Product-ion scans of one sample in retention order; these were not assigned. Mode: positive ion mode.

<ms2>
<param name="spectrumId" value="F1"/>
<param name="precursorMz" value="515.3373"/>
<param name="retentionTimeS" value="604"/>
<mz>98.9844 116.9955 123.0416 149.0217 189.0509 228.2249 257.2617 421.8281 446.9846 450.8610 458.9716 463.9857 469.3181 475.2751 479.3206 512.2719 513.3315 513.3745</mz>
<h>70 55 60 67 63 60 80 60 80 60 80 57 65 75 95 73 100 73</h>
</ms2>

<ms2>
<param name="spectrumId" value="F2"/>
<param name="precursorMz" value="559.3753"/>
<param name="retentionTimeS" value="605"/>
<mz>86.9921 87.0439 117.0928 258.2499 275.2809 276.2888 311.1962 354.2301 453.2173 457.2691 469.3241 515.3268 556.3638 556.4211 556.5393 557.3889 557.4998 557.5670</mz>
<h>44 100 35 37 39 56 57 44 37 32 36 47 39 49 47 69 57 47</h>
</ms2>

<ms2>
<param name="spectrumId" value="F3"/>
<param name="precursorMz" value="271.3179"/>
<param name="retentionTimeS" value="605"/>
<mz>85.1034 155.1768 184.8974 243.8690 255.1218 271.3209</mz>
<h>41 19 31 19 28 100</h>
</ms2>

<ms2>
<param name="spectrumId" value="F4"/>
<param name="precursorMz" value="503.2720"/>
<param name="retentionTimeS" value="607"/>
<mz>169.0799 299.1576 311.2951 325.1875 341.1476 384.1959 399.2328 411.2636 413.2494 437.1894 453.0420 457.2730 459.2830 459.9314 501.3584</mz>
<h>34 35 18 27 20 20 20 29 15 21 15 100 30 23 42</h>
</ms2>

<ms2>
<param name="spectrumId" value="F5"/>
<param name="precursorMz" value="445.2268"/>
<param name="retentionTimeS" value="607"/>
<mz>192.0031 216.9846 335.0328 399.2435 400.2405 401.2413 443.0079 443.2945 443.3328</mz>
<h>9 15 9 16 15 15 12 29 100</h>
</ms2>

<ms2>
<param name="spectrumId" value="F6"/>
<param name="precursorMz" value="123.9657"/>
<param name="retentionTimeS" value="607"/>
<mz>96.0824</mz>
<h>100</h>
</ms2>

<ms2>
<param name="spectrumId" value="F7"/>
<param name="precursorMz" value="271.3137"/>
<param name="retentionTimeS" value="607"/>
<mz>85.1019 143.0709 192.1331</mz>
<h>59 100 94</h>
</ms2>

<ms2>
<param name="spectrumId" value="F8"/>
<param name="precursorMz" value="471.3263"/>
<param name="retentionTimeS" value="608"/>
<mz>135.1157 175.1300 184.8879 205.0779 271.2467 311.2885 344.1144 386.9922 388.9619 442.7937 451.2178 468.4155 468.4889 469.0168 469.4336 471.3293</mz>
<h>4 3 6 5 4 4 4 3 3 5 4 14 4 4 4 100</h>
</ms2>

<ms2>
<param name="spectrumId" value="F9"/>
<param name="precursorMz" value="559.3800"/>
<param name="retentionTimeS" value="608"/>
<mz>87.0454 117.0878 124.0861 140.0470 204.1290 246.1487 311.1802 411.2664 455.9977 509.2720 515.3176 536.8468 556.3807 556.4251 557.4266 557.4919 557.8029 559.3796</mz>
<h>5 4 4 6 4 5 5 4 4 5 12 4 4 4 9 4 5 100</h>
</ms2>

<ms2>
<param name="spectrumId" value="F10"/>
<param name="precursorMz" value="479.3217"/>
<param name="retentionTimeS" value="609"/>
<mz>80.9506 80.9750 81.0673 89.0592 98.9832 116.9992 124.9387 238.9502 280.9672 284.2623 286.1887 311.1263 321.1681 435.3472 445.2433 465.3603 470.9734 479.3234</mz>
<h>7 12 6 11 27 14 7 7 8 8 7 16 6 6 12 7 8 100</h>
</ms2>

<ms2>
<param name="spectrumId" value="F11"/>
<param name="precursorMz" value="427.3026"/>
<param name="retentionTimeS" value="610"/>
<mz>90.9811 132.9842 147.0987 163.0670 190.9024 208.9859 241.1501 277.7599 282.1833 305.2500 340.9292 361.1581 368.9591 381.3081 408.1837 425.2141 425.3355 427.3027</mz>
<h>9 5 4 3 4 6 6 5 5 4 4 5 5 3 4 6 5 100</h>
</ms2>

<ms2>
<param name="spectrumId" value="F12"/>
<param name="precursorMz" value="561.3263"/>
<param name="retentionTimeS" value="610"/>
<mz>214.1398 243.1034 291.2176 299.2952 310.3022 337.2394 434.8178 503.2893 513.3754 515.3192 516.2928 517.3489 559.0065 559.0883 559.3189 559.3792 559.5127 561.3239</mz>
<h>3 4 4 4 6 5 4 5 4 5 4 4 4 3 5 93 24 100</h>
</ms2>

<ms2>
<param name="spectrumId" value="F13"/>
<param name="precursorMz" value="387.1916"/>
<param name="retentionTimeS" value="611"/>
<mz>225.0460 257.1515 269.2321 304.9726 318.9927 329.1485 341.1911 385.2610 385.3548</mz>
<h>24 18 27 14 20 13 100 97 20</h>
</ms2>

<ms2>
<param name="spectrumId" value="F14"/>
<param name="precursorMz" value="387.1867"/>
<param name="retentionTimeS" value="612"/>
<mz>168.0783 283.0378 341.1900 341.9673 371.2221 385.1815 385.2596</mz>
<h>17 17 56 16 16 16 100</h>
</ms2>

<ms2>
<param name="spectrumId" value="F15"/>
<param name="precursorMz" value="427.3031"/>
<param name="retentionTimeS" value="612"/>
<mz>90.9786 171.1359 212.2030 249.2165 383.2432 409.1076 425.1725 427.3011</mz>
<h>9 5 7 6 6 5 12 100</h>
</ms2>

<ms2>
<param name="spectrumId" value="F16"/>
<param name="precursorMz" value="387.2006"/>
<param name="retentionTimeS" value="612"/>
<mz>112.0735 120.0743 142.1245 162.1386 216.1237 341.1913 385.2567 387.2006</mz>
<h>6 6 6 6 6 18 26 100</h>
</ms2>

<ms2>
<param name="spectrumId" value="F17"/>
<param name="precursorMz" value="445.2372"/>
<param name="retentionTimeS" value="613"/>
<mz>107.9662 294.9345 298.8822 342.8299 363.2128 383.2972 426.9669 443.3323 445.2425</mz>
<h>6 4 5 5 4 4 3 15 100</h>
</ms2>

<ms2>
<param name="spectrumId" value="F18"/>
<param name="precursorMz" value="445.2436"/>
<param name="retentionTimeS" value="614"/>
<mz>80.9452 207.1225 275.2841 309.0963 351.1700 353.2387 386.1816 399.2301 401.2375 404.0899 442.3402 443.2971 443.3293 445.2387</mz>
<h>4 4 6 4 3 4 3 7 4 3 3 18 10 100</h>
</ms2>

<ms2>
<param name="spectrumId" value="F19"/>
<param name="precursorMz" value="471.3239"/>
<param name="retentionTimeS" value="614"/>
<mz>89.0459 108.0883 116.0691 156.0854 192.9678 360.3257 403.0085 427.2682 429.2834 468.5302 468.8233 469.3628 469.4312 471.3265</mz>
<h>7 11 11 7 6 8 8 6 8 8 8 8 7 100</h>
</ms2>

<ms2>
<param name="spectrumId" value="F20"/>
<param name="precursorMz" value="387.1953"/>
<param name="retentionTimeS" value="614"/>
<mz>140.0672 267.1953 283.1540 308.2807 341.1967 342.2012 342.7723 381.9037 385.2186 385.2534 385.2965 387.1973</mz>
<h>3 4 7 4 7 4 4 3 8 21 7 100</h>
</ms2>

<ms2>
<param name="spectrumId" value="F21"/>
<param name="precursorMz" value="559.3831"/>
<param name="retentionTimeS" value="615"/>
<mz>87.0408 129.1709 133.0837 185.1246 226.9512 242.2891 250.0747 311.1349 311.2968 392.3501 411.2623 457.2800 466.2407 512.3913 515.3125 557.3608 557.4659 559.3821</mz>
<h>8 9 7 10 7 10 6 7 11 8 7 7 6 6 11 13 8 100</h>
</ms2>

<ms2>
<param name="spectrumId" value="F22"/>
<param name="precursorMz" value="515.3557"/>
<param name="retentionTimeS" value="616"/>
<mz>148.9328 159.0430 267.1711 273.1820 296.2418 413.1551 427.2715 431.1954 436.3691 459.2635 472.9937 477.9639 498.9672 512.5197 512.9412 513.3223 513.4998 515.3564</mz>
<h>3 4 5 5 3 3 4 3 4 4 3 3 5 15 3 4 3 100</h>
</ms2>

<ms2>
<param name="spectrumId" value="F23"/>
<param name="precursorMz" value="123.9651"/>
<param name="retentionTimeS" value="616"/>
<mz>123.0906 123.9627 124.0612 124.0858</mz>
<h>13 5 4 100</h>
</ms2>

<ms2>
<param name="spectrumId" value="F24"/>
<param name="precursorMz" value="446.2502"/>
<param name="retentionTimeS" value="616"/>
<mz>190.9049 226.9540 341.1974 353.2279 369.6843 399.2291 443.2946 444.3391 446.2466</mz>
<h>19 18 29 21 14 23 22 39 100</h>
</ms2>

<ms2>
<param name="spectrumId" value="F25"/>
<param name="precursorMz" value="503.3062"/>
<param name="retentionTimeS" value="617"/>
<mz>121.0292 135.1036 335.0509 356.2088 399.2260 412.2635 436.9712 437.1891 446.9948 457.1898 457.2753 458.2700 459.2055 483.3768 500.0610 500.4080 501.3361 501.3799</mz>
<h>56 60 53 58 40 44 51 96 58 40 84 67 51 44 42 44 53 100</h>
</ms2>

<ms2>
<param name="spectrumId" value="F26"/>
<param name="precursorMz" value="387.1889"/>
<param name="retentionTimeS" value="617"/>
<mz>89.0583 133.0867 140.9736 172.0235 183.0612 239.2339 281.2741 310.1832 341.1734 345.0121 385.1133 385.2206 385.2517</mz>
<h>16 15 10 9 10 12 17 12 20 12 15 34 100</h>
</ms2>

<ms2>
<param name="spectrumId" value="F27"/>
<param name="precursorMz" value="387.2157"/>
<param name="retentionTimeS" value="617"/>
<mz>87.0931 171.0414 283.1565 304.9756 305.7531 341.1996 385.2579 385.3322</mz>
<h>23 10 10 10 13 25 100 17</h>
</ms2>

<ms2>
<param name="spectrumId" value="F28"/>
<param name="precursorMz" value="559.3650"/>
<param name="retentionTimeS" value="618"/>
<mz>124.0865 183.0652 203.1105 217.1083 227.0443 282.2755 297.3420 306.0387 319.9927 345.1858 401.2444 402.2177 469.3129 494.8189 515.3132 556.0376 556.3739 556.5316</mz>
<h>66 66 61 73 100 66 63 76 78 59 80 56 78 73 83 59 88 85</h>
</ms2>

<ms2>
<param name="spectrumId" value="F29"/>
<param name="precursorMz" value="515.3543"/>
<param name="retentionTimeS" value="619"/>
<mz>84.0436 155.0103 159.1188 180.1660 183.0272 257.2299 351.0032 399.7805 427.2825 431.2236 431.3453 471.2951 497.3877 512.5010 512.9673 513.1068 515.3558</mz>
<h>5 5 3 6 3 2 2 3 5 3 3 3 4 3 3 2 100</h>
</ms2>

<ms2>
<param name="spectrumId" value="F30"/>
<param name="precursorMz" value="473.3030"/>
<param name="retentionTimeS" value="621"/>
<mz>98.9834 158.0951 174.0149 176.0736 324.0902 383.1690 415.2686 427.2613 445.2425 471.2810 471.3278 473.3080</mz>
<h>13 3 5 5 3 4 8 6 4 16 100 34</h>
</ms2>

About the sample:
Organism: Homo sapiens
Acquired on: maXis
Study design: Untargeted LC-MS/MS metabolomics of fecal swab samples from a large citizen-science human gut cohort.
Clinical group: unhealthy (not otherwise specified)
Material: feces
Extract: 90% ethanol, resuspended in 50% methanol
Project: AmericanGut3K dataset
Keywords: Fecal
Accession: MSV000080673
